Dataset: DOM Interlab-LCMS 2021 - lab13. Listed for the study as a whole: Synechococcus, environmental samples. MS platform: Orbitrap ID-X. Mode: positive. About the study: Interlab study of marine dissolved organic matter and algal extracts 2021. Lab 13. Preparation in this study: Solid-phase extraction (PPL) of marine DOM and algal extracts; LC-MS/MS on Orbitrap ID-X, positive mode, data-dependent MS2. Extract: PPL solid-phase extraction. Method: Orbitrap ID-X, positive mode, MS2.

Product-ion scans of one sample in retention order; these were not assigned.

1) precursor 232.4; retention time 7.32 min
mass = [69.1, 95.2, 97.2, 101.2, 109.2, 113.2, 129.2, 133.2, 155.3, 157.2, 165.3, 197.3, 215.3];
ab = [17, 8, 25, 25, 2, 11, 100, 2, 48, 14, 2, 5, 30];

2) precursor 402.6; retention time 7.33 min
mass = [261.4, 275.4, 289.4, 293.4, 307.4, 325.4, 335.4, 339.5, 349.5, 353.5, 367.5, 367.5, 385.5, 402.7];
ab = [16, 19, 21, 19, 31, 18, 26, 29, 17, 32, 44, 23, 20, 100];

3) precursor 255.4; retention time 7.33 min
mass = [107.2, 107.2, 111.2, 121.2, 135.2, 149.2, 149.2, 163.2, 177.3, 181.3, 191.3, 195.3, 205.3, 223.3];
ab = [26, 5, 6, 25, 19, 100, 6, 37, 8, 37, 15, 8, 12, 75];

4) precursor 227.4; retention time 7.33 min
mass = [79.1, 93.2, 107.2, 111.2, 121.2, 121.2, 131.2, 149.2, 163.3, 167.2, 167.3, 177.3, 195.3, 209.3];
ab = [11, 19, 14, 100, 15, 21, 13, 82, 9, 8, 9, 10, 34, 6];

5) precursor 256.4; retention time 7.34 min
mass = [111.2, 111.2, 121.2, 133.2, 149.2, 150.2, 161.3, 179.3, 193.3, 215.3, 221.3, 224.3, 239.4, 256.5];
ab = [100, 33, 11, 12, 8, 16, 11, 14, 19, 14, 14, 19, 30, 12];

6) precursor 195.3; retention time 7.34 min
mass = [67.1, 79.1, 89.1, 93.2, 107.2, 111.2, 121.2, 131.2, 135.2, 135.3, 137.2, 149.2, 195.3, 195.3];
ab = [15, 16, 21, 19, 18, 100, 17, 13, 18, 19, 13, 22, 25, 12];

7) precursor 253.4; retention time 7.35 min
mass = [97.2, 105.2, 123.2, 133.2, 139.2, 151.2, 175.3, 189.3, 193.3, 193.3, 207.3, 217.3, 235.4, 253.4];
ab = [27, 23, 33, 25, 31, 27, 30, 32, 39, 32, 77, 49, 100, 68];

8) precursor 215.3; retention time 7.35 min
mass = [67.1, 81.2, 91.1, 105.2, 107.2, 109.2, 129.2, 133.2, 143.2, 151.3, 161.3, 179.3, 197.3, 215.3];
ab = [17, 12, 28, 17, 16, 33, 10, 100, 8, 53, 23, 10, 20, 69];

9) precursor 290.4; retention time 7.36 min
mass = [69.1, 130.2, 149.2, 163.2, 167.2, 181.3, 186.3, 191.3, 209.3, 222.3, 223.3, 255.4, 258.4, 290.5];
ab = [19, 17, 28, 12, 19, 24, 13, 9, 18, 17, 100, 9, 12, 24];

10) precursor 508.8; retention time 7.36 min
mass = [110.2, 173.5, 413.6, 434.8, 445.6, 455.6, 472.8, 473.6, 473.7, 490.8, 491.7, 491.8, 508.7, 508.8];
ab = [23, 8, 6, 11, 6, 6, 13, 5, 15, 42, 16, 17, 14, 100];

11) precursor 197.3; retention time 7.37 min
mass = [57.1, 67.1, 81.2, 91.1, 95.2, 105.2, 109.2, 109.2, 119.2, 123.2, 133.2, 137.2, 151.3, 165.3];
ab = [31, 35, 26, 35, 22, 29, 26, 28, 23, 76, 49, 55, 27, 100];

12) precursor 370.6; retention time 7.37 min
mass = [84.1, 128.2, 275.4, 289.4, 293.4, 293.4, 303.4, 307.5, 321.5, 335.4, 335.5, 353.5, 353.5, 370.6];
ab = [66, 83, 66, 51, 52, 47, 48, 56, 50, 46, 99, 57, 100, 51];

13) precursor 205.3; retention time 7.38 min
mass = [69.1, 119.2, 121.2, 131.2, 135.3, 144.2, 145.2, 159.3, 163.3, 172.3, 177.3, 187.3, 205.3, 205.3];
ab = [4, 2, 2, 3, 3, 4, 7, 10, 4, 2, 3, 15, 2, 100];

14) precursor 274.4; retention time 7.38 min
mass = [79.1, 107.2, 111.2, 117.2, 119.2, 133.2, 147.2, 161.3, 179.3, 189.3, 207.3, 225.3, 243.4, 257.4];
ab = [6, 6, 7, 5, 20, 8, 7, 38, 100, 11, 30, 47, 30, 12];

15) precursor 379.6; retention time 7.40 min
mass = [95.1, 98.2, 233.3, 301.4, 343.6, 345.5, 361.5, 361.6, 362.5, 362.6, 363.5, 363.5, 379.5, 379.6];
ab = [1, 2, 2, 1, 2, 1, 1, 23, 1, 5, 2, 1, 1, 100];

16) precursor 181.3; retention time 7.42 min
mass = [67.1, 79.1, 81.2, 93.2, 95.2, 97.2, 105.2, 119.2, 121.2, 123.2, 139.2, 145.2, 163.3, 181.3];
ab = [12, 30, 14, 30, 14, 39, 37, 45, 100, 52, 16, 31, 31, 22];

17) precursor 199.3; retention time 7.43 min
mass = [94.2, 97.2, 98.2, 106.2, 115.1, 120.2, 121.2, 122.2, 124.2, 136.3, 140.3, 146.2, 164.3, 182.3];
ab = [26, 21, 22, 19, 27, 49, 25, 100, 39, 23, 32, 41, 55, 58];

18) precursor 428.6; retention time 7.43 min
mass = [287.4, 315.4, 319.4, 333.5, 347.5, 351.5, 361.5, 365.5, 375.5, 379.5, 393.5, 393.6, 411.6, 428.6];
ab = [25, 29, 25, 56, 33, 37, 52, 39, 36, 52, 100, 30, 79, 36];

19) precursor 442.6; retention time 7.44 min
mass = [329.5, 347.5, 361.5, 365.5, 375.5, 379.6, 389.5, 393.5, 393.5, 407.5, 407.6, 425.6, 425.6, 442.6];
ab = [37, 44, 29, 28, 42, 31, 48, 34, 52, 45, 100, 36, 64, 33];

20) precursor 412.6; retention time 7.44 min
mass = [299.4, 317.5, 331.5, 335.4, 345.5, 349.5, 359.5, 363.5, 377.5, 377.5, 395.5, 395.6, 412.6, 412.7];
ab = [36, 54, 46, 30, 43, 38, 46, 51, 35, 100, 40, 88, 34, 31];

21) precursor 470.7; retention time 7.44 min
mass = [81.1, 141.2, 223.2, 357.5, 375.5, 389.5, 403.5, 407.6, 417.6, 417.6, 421.6, 435.6, 435.6, 453.6];
ab = [48, 46, 41, 35, 50, 36, 53, 35, 38, 34, 48, 100, 56, 74];

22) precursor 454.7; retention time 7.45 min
mass = [361.5, 375.5, 375.6, 379.5, 389.5, 389.5, 393.5, 403.6, 407.5, 407.6, 421.6, 421.6, 439.6, 439.6];
ab = [54, 42, 31, 36, 50, 42, 47, 41, 69, 34, 100, 81, 80, 40];

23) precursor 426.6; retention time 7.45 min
mass = [331.4, 349.5, 359.5, 359.5, 363.5, 373.5, 377.5, 391.5, 391.6, 394.5, 409.6, 409.6, 426.6, 426.7];
ab = [45, 40, 41, 41, 52, 51, 56, 70, 100, 35, 94, 66, 61, 37];

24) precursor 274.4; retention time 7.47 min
mass = [107.2, 111.2, 119.2, 133.2, 147.2, 151.3, 161.3, 171.3, 179.3, 189.3, 197.3, 207.3, 225.3, 239.4];
ab = [4, 10, 6, 9, 7, 10, 36, 4, 90, 31, 10, 56, 100, 4];

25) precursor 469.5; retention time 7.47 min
mass = [81.1, 91.1, 139.2, 140.2, 141.2, 153.2, 183.2, 221.2, 403.4, 434.6, 435.6, 451.5, 452.5, 469.5];
ab = [72, 14, 17, 12, 67, 12, 12, 100, 9, 10, 10, 35, 9, 73];

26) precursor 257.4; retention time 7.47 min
mass = [105.2, 109.2, 111.2, 119.2, 133.2, 147.2, 151.3, 161.3, 165.3, 179.3, 189.3, 197.3, 207.3, 225.3];
ab = [9, 9, 11, 19, 16, 12, 10, 46, 12, 100, 27, 24, 46, 31];

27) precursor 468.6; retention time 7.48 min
mass = [81.1, 141.2, 221.2, 373.5, 387.6, 401.6, 415.6, 419.5, 433.6, 433.6, 451.5, 451.6, 451.6, 468.7];
ab = [76, 61, 100, 20, 18, 18, 22, 20, 32, 40, 36, 31, 27, 19];

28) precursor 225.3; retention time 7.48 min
mass = [55.1, 91.1, 105.2, 109.2, 111.2, 119.2, 133.2, 147.2, 151.3, 161.3, 165.3, 179.3, 189.3, 207.3];
ab = [15, 14, 16, 11, 27, 26, 24, 16, 23, 66, 14, 100, 28, 31];

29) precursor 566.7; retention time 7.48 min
mass = [83.2, 86.1, 114.2, 115.2, 144.2, 173.5, 513.7, 521.6, 522.6, 531.7, 531.8, 549.7, 566.7, 566.8];
ab = [8, 16, 100, 7, 55, 5, 5, 13, 4, 8, 7, 5, 94, 5];

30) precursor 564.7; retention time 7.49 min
mass = [83.2, 86.1, 114.2, 115.2, 144.2, 511.7, 519.6, 529.7, 529.8, 547.8, 564.7, 564.8, 564.8, 564.9];
ab = [11, 17, 100, 8, 56, 6, 15, 12, 7, 8, 88, 9, 7, 9];

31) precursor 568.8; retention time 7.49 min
mass = [86.1, 114.2, 144.2, 501.7, 515.7, 519.7, 523.6, 533.7, 533.7, 533.8, 534.7, 551.8, 568.7, 568.8];
ab = [16, 99, 55, 15, 10, 9, 15, 13, 14, 12, 9, 10, 100, 12];

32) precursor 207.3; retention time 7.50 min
mass = [57.1, 85.0, 89.1, 91.1, 105.2, 119.2, 133.2, 147.2, 161.3, 166.3, 179.3, 189.3, 207.3, 207.3];
ab = [61, 100, 94, 34, 38, 43, 43, 66, 65, 32, 70, 43, 99, 24];

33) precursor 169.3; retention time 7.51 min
mass = [67.1, 79.1, 81.2, 91.1, 95.1, 95.2, 109.2, 123.2, 127.2, 137.2, 141.2, 169.3, 169.3, 169.3];
ab = [12, 21, 67, 22, 44, 23, 100, 47, 16, 18, 23, 40, 12, 15];

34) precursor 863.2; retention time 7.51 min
mass = [165.6, 173.5, 173.5, 196.9, 219.4, 225.1, 227.3, 239.3, 244.5, 262.9, 351.5, 434.9, 810.9, 863.2];
ab = [9, 18, 100, 9, 8, 11, 9, 8, 9, 9, 9, 8, 10, 22];

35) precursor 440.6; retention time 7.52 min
mass = [285.4, 327.4, 345.5, 359.5, 363.5, 373.5, 377.5, 387.5, 391.5, 405.6, 405.6, 423.6, 423.6, 440.6];
ab = [26, 26, 41, 30, 34, 44, 40, 30, 50, 99, 55, 100, 36, 46];

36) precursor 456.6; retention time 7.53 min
mass = [361.5, 361.5, 375.5, 379.5, 389.5, 389.5, 393.5, 403.6, 407.5, 407.6, 421.6, 421.6, 439.6, 439.6];
ab = [50, 37, 36, 38, 52, 39, 43, 50, 63, 35, 100, 85, 80, 51];

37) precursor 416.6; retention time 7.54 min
mass = [243.3, 289.4, 303.4, 307.4, 321.5, 335.5, 339.5, 349.5, 353.5, 363.5, 367.5, 381.5, 399.6, 416.7];
ab = [29, 35, 47, 32, 61, 36, 31, 69, 41, 41, 74, 100, 52, 84];

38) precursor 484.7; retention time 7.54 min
mass = [371.5, 389.5, 399.5, 403.6, 417.6, 431.6, 435.6, 435.6, 449.6, 449.6, 449.7, 450.6, 467.7, 484.7];
ab = [39, 39, 33, 37, 51, 44, 32, 43, 35, 100, 33, 33, 52, 35];

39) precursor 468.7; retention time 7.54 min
mass = [81.1, 141.2, 221.2, 373.5, 387.6, 391.5, 401.6, 415.6, 419.5, 433.6, 433.6, 451.5, 451.6, 451.6];
ab = [77, 89, 100, 37, 41, 36, 42, 48, 43, 65, 87, 40, 64, 74];

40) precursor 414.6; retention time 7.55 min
mass = [319.4, 319.5, 333.5, 337.5, 347.5, 347.5, 351.5, 361.5, 365.5, 379.5, 379.6, 397.5, 397.6, 414.7];
ab = [56, 39, 40, 48, 53, 40, 63, 41, 71, 99, 91, 100, 54, 49];

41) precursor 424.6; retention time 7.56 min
mass = [329.5, 343.5, 347.5, 357.5, 361.5, 371.5, 375.5, 389.5, 389.6, 407.5, 407.6, 424.6, 424.6, 424.7];
ab = [39, 32, 34, 34, 42, 28, 46, 98, 29, 35, 98, 39, 57, 100];

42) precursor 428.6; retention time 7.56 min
mass = [273.4, 287.4, 315.4, 319.4, 333.5, 347.5, 351.5, 361.5, 365.5, 375.5, 379.5, 393.5, 393.6, 411.6];
ab = [30, 27, 33, 28, 54, 35, 40, 52, 41, 38, 58, 100, 35, 76];

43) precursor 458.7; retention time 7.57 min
mass = [303.4, 317.5, 331.4, 345.5, 363.5, 377.5, 381.5, 391.5, 395.6, 405.6, 409.6, 423.6, 423.6, 441.6];
ab = [27, 24, 28, 40, 38, 37, 25, 60, 32, 38, 65, 100, 34, 54];

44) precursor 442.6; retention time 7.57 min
mass = [317.4, 331.4, 335.4, 349.5, 363.5, 367.5, 377.5, 377.5, 381.5, 391.6, 395.5, 409.6, 409.6, 427.6];
ab = [31, 37, 33, 64, 38, 36, 64, 38, 42, 42, 78, 100, 54, 54];

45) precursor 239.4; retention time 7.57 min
mass = [85.1, 95.2, 97.2, 107.2, 121.2, 125.2, 137.2, 139.2, 161.3, 163.2, 179.3, 197.3, 221.3, 239.4];
ab = [100, 32, 31, 37, 21, 78, 61, 31, 31, 27, 51, 24, 54, 42];

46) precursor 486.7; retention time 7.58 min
mass = [391.5, 391.6, 401.6, 405.6, 419.5, 419.6, 423.6, 433.6, 437.6, 437.6, 451.6, 451.6, 469.6, 469.7];
ab = [53, 35, 40, 40, 58, 53, 38, 59, 56, 49, 84, 100, 43, 36];

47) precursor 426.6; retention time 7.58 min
mass = [331.4, 331.5, 349.5, 359.5, 363.5, 373.5, 377.5, 377.5, 391.5, 391.6, 409.6, 409.6, 426.6, 426.7];
ab = [35, 34, 38, 42, 44, 44, 49, 40, 76, 100, 72, 69, 47, 34];

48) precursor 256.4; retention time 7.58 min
mass = [85.1, 93.2, 111.2, 121.2, 125.2, 137.2, 139.2, 161.3, 179.3, 196.3, 203.3, 221.3, 239.4, 256.5];
ab = [11, 9, 12, 16, 10, 15, 100, 17, 19, 10, 9, 20, 35, 25];

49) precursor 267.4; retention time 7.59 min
mass = [95.1, 109.2, 137.2, 147.2, 161.3, 175.2, 179.3, 189.3, 207.3, 221.3, 235.3, 235.3, 249.4, 267.4];
ab = [23, 16, 21, 15, 20, 18, 34, 27, 100, 17, 25, 19, 19, 69];

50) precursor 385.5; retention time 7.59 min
mass = [117.2, 118.2, 245.4, 247.3, 263.4, 291.4, 305.4, 307.4, 319.4, 323.5, 337.5, 351.5, 368.6, 369.5];
ab = [59, 27, 28, 27, 27, 51, 31, 28, 44, 36, 63, 100, 66, 73];

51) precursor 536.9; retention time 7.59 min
mass = [423.6, 469.6, 483.7, 500.8, 501.7, 501.7, 518.9, 519.7, 519.7, 519.9, 520.7, 536.7, 536.8, 536.9];
ab = [4, 6, 6, 5, 8, 11, 22, 10, 14, 11, 5, 5, 8, 100];

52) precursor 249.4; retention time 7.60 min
mass = [85.0, 119.2, 126.1, 143.2, 144.1, 147.2, 161.3, 175.2, 175.3, 189.3, 203.3, 217.3, 249.4, 249.4];
ab = [100, 32, 37, 24, 45, 25, 29, 28, 28, 58, 28, 26, 54, 50];

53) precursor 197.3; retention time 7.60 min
mass = [67.1, 81.2, 91.1, 93.2, 95.2, 109.2, 109.2, 119.2, 123.2, 137.2, 147.2, 165.3, 169.3, 197.3];
ab = [19, 22, 33, 20, 30, 41, 30, 100, 42, 92, 29, 37, 48, 23];

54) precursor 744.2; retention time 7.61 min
mass = [124.2, 135.2, 150.3, 167.2, 173.5, 173.5, 257.3, 258.4, 276.5, 709.9, 710.0, 726.2, 727.2, 744.2];
ab = [11, 11, 8, 7, 11, 62, 7, 10, 8, 9, 8, 16, 13, 100];

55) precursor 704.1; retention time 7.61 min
mass = [81.2, 111.2, 135.2, 173.5, 173.5, 190.3, 209.3, 220.4, 221.4, 248.4, 346.5, 616.0, 617.0, 704.1];
ab = [1, 1, 2, 7, 4, 12, 1, 12, 1, 6, 1, 18, 9, 100];

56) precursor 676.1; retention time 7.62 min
mass = [112.2, 156.3, 173.5, 173.5, 466.8, 502.8, 596.0, 632.1, 640.0, 641.0, 658.1, 659.1, 676.0, 676.1];
ab = [8, 15, 9, 2, 2, 2, 2, 2, 2, 2, 16, 10, 4, 100];

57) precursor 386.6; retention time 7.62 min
mass = [245.4, 263.4, 277.4, 291.4, 305.4, 309.4, 319.4, 323.5, 333.5, 337.5, 351.5, 351.5, 369.5, 386.7];
ab = [34, 35, 34, 63, 34, 43, 46, 52, 31, 70, 100, 35, 63, 42];

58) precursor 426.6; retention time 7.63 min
mass = [331.4, 331.5, 349.5, 359.5, 359.5, 363.5, 373.5, 377.5, 377.5, 391.5, 391.6, 409.6, 409.6, 426.6];
ab = [46, 42, 56, 38, 49, 55, 45, 52, 40, 88, 100, 97, 89, 48];

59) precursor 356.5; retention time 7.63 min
mass = [162.3, 222.3, 233.3, 254.4, 261.4, 279.4, 293.4, 296.4, 307.4, 321.5, 321.5, 324.5, 339.5, 356.6];
ab = [36, 62, 35, 73, 51, 53, 44, 100, 48, 55, 38, 42, 70, 54];

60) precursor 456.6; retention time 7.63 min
mass = [361.5, 361.5, 379.5, 389.5, 389.5, 393.5, 403.6, 407.5, 407.6, 421.6, 421.6, 439.6, 439.6, 456.6];
ab = [54, 40, 41, 60, 49, 48, 45, 69, 43, 100, 86, 74, 57, 39];

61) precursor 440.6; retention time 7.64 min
mass = [317.5, 345.5, 359.5, 363.5, 373.5, 377.5, 387.5, 387.6, 391.5, 405.6, 405.6, 423.6, 423.6, 440.6];
ab = [27, 48, 33, 34, 50, 45, 30, 30, 59, 98, 57, 100, 39, 51];

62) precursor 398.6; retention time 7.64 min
mass = [243.3, 275.4, 285.4, 289.4, 303.4, 317.5, 321.5, 331.4, 335.5, 349.5, 363.5, 363.5, 381.5, 398.6];
ab = [33, 33, 33, 36, 55, 40, 53, 46, 50, 65, 100, 50, 91, 35];

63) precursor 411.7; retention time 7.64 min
mass = [98.2, 173.5, 201.3, 244.4, 258.4, 317.5, 359.5, 363.5, 375.6, 377.5, 393.7, 394.7, 395.6, 411.7];
ab = [2, 2, 4, 2, 3, 2, 2, 2, 4, 4, 34, 7, 4, 100];

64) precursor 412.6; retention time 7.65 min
mass = [201.3, 258.4, 317.5, 335.5, 345.5, 349.5, 359.5, 363.5, 377.5, 394.7, 395.5, 395.6, 412.6, 412.7];
ab = [12, 10, 5, 4, 5, 5, 4, 7, 14, 22, 4, 11, 5, 100];

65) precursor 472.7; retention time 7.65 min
mass = [345.5, 359.5, 377.5, 377.5, 387.5, 391.5, 391.6, 405.6, 419.6, 423.5, 423.6, 437.6, 437.6, 455.6];
ab = [28, 34, 34, 48, 32, 29, 34, 67, 50, 35, 46, 39, 100, 41];

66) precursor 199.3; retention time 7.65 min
mass = [55.1, 57.1, 79.1, 83.2, 93.2, 111.2, 111.2, 121.2, 121.2, 135.3, 139.2, 163.3, 167.2, 181.3];
ab = [16, 30, 8, 9, 27, 7, 27, 9, 9, 7, 100, 22, 38, 13];

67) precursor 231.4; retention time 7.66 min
mass = [55.1, 79.1, 83.2, 93.2, 95.2, 111.2, 115.2, 121.2, 139.2, 153.2, 167.2, 171.3, 185.3, 199.3];
ab = [7, 2, 5, 30, 2, 23, 2, 13, 100, 4, 55, 4, 3, 5];

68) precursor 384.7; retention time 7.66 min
mass = [117.2, 175.3, 233.4, 289.4, 331.5, 335.4, 335.5, 349.5, 349.5, 367.5, 367.5, 367.6, 368.6, 384.6];
ab = [100, 47, 20, 14, 12, 14, 13, 14, 32, 19, 24, 70, 13, 12];

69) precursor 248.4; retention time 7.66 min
mass = [55.1, 83.2, 93.2, 111.2, 121.2, 139.2, 149.2, 153.2, 167.2, 171.3, 185.3, 199.3, 248.4, 248.5];
ab = [3, 3, 21, 17, 10, 100, 2, 5, 90, 6, 5, 34, 3, 2];

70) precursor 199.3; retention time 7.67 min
mass = [55.1, 57.1, 79.1, 83.2, 93.2, 111.2, 111.2, 121.2, 121.2, 135.3, 139.2, 163.3, 167.2, 181.3];
ab = [16, 29, 8, 9, 27, 9, 26, 10, 8, 7, 100, 22, 38, 12];

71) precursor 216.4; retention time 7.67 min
mass = [57.1, 79.1, 93.2, 105.2, 107.2, 109.2, 119.2, 121.2, 125.2, 135.3, 145.2, 163.3, 181.3, 199.3];
ab = [49, 9, 6, 5, 13, 7, 5, 17, 7, 16, 14, 77, 100, 32];

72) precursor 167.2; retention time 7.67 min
mass = [55.1, 55.1, 79.1, 83.2, 85.0, 93.2, 95.1, 107.2, 111.2, 111.2, 121.2, 139.2, 167.2, 167.3];
ab = [64, 14, 7, 21, 24, 21, 7, 9, 16, 42, 10, 100, 25, 8];

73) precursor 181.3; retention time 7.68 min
mass = [57.1, 79.1, 81.2, 93.2, 105.2, 107.2, 109.2, 119.2, 121.2, 123.2, 135.3, 145.2, 163.3, 181.3];
ab = [100, 44, 22, 26, 14, 30, 31, 14, 43, 12, 25, 25, 79, 38];

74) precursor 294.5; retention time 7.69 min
mass = [84.2, 91.1, 117.2, 148.3, 175.2, 189.3, 203.3, 217.3, 234.3, 262.4, 263.4, 277.4, 294.4, 294.5];
ab = [17, 9, 8, 15, 8, 8, 7, 8, 10, 8, 8, 14, 10, 100];

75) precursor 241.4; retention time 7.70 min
mass = [71.1, 81.2, 91.1, 123.2, 127.2, 135.2, 159.3, 163.2, 177.3, 187.3, 195.3, 205.3, 223.4, 241.4];
ab = [21, 27, 37, 40, 68, 21, 28, 22, 42, 28, 21, 100, 75, 25];

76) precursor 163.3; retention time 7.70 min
mass = [55.1, 79.1, 91.1, 93.2, 105.1, 105.2, 107.2, 107.2, 117.2, 121.2, 135.2, 145.2, 163.2, 163.3];
ab = [23, 28, 24, 20, 63, 20, 11, 33, 15, 12, 42, 23, 54, 100];

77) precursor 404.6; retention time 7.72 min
mass = [231.3, 259.4, 277.4, 309.4, 319.4, 323.4, 327.5, 337.5, 355.5, 369.5, 404.6, 404.6, 404.6, 404.7];
ab = [34, 36, 40, 59, 32, 37, 35, 69, 47, 56, 67, 40, 31, 100];

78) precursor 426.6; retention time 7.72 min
mass = [331.4, 331.5, 345.5, 349.5, 359.5, 363.5, 373.5, 377.5, 377.5, 391.5, 391.6, 408.6, 409.6, 409.6];
ab = [31, 30, 29, 33, 31, 28, 35, 36, 32, 45, 80, 100, 56, 61];

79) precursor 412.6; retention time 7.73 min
mass = [204.4, 301.4, 319.4, 319.5, 337.5, 347.5, 347.5, 351.5, 361.5, 365.5, 379.5, 379.6, 397.5, 397.6];
ab = [68, 40, 52, 50, 58, 43, 49, 43, 47, 75, 86, 100, 96, 51];

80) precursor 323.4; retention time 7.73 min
mass = [149.2, 175.2, 189.2, 217.3, 231.3, 235.3, 245.4, 249.3, 259.3, 263.4, 277.3, 291.4, 309.4, 323.5];
ab = [16, 13, 13, 58, 14, 49, 16, 12, 100, 12, 94, 72, 22, 26];

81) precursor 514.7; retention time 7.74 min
mass = [114.2, 242.4, 355.6, 419.6, 447.6, 447.6, 461.6, 465.6, 479.6, 479.7, 479.7, 480.7, 497.7, 514.9];
ab = [48, 44, 56, 46, 39, 60, 48, 43, 43, 88, 38, 43, 48, 100];

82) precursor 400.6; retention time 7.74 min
mass = [247.3, 275.4, 279.4, 293.4, 307.4, 325.5, 335.4, 335.5, 339.5, 349.5, 353.5, 367.5, 367.5, 385.5];
ab = [44, 50, 41, 51, 94, 55, 63, 47, 60, 43, 81, 100, 63, 54];

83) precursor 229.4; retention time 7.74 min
mass = [83.2, 93.2, 95.2, 97.2, 109.2, 111.2, 119.2, 133.2, 137.2, 139.2, 155.3, 161.3, 171.3, 179.3];
ab = [49, 46, 27, 25, 28, 100, 82, 56, 68, 50, 41, 63, 83, 44];

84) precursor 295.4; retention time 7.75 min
mass = [91.1, 147.2, 148.3, 175.2, 175.3, 189.3, 203.3, 217.3, 217.3, 235.3, 277.4, 295.4, 295.4, 295.5];
ab = [12, 12, 21, 12, 11, 16, 45, 12, 16, 15, 18, 11, 17, 100];

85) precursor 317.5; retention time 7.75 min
mass = [168.2, 302.3, 303.3, 317.4, 317.5];
ab = [3, 80, 15, 100, 2];

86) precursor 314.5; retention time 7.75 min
mass = [168.2, 217.4, 249.4, 281.4, 302.3];
ab = [2, 2, 2, 2, 100];

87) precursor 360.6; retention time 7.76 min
mass = [81.2, 95.2, 98.2, 98.2, 112.2, 123.2, 140.2, 155.3, 158.3, 172.3, 190.3, 324.6, 342.6, 360.6];
ab = [11, 47, 8, 14, 11, 26, 48, 29, 22, 100, 38, 10, 20, 71];

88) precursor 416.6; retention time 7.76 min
mass = [261.4, 289.4, 303.4, 307.4, 321.5, 339.5, 349.5, 353.5, 367.5, 380.5, 381.5, 399.6, 416.6, 416.7];
ab = [8, 9, 10, 9, 15, 9, 16, 11, 19, 31, 22, 13, 100, 10];

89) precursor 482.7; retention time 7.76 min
mass = [387.5, 401.6, 405.6, 415.6, 415.6, 419.6, 429.6, 433.6, 447.6, 447.6, 465.6, 465.7, 482.7, 482.7];
ab = [48, 32, 40, 47, 36, 43, 43, 63, 93, 92, 72, 49, 37, 100];

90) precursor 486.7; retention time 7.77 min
mass = [373.5, 391.5, 401.6, 405.6, 409.6, 419.5, 419.6, 433.6, 437.6, 437.6, 451.6, 451.6, 469.6, 469.7];
ab = [37, 53, 38, 35, 37, 46, 56, 49, 58, 44, 68, 100, 42, 43];

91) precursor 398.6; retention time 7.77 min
mass = [131.2, 243.3, 275.4, 289.4, 303.4, 317.5, 321.5, 331.4, 335.5, 349.5, 363.5, 363.5, 381.5, 398.6];
ab = [100, 34, 43, 39, 63, 36, 56, 53, 48, 76, 97, 53, 91, 45];
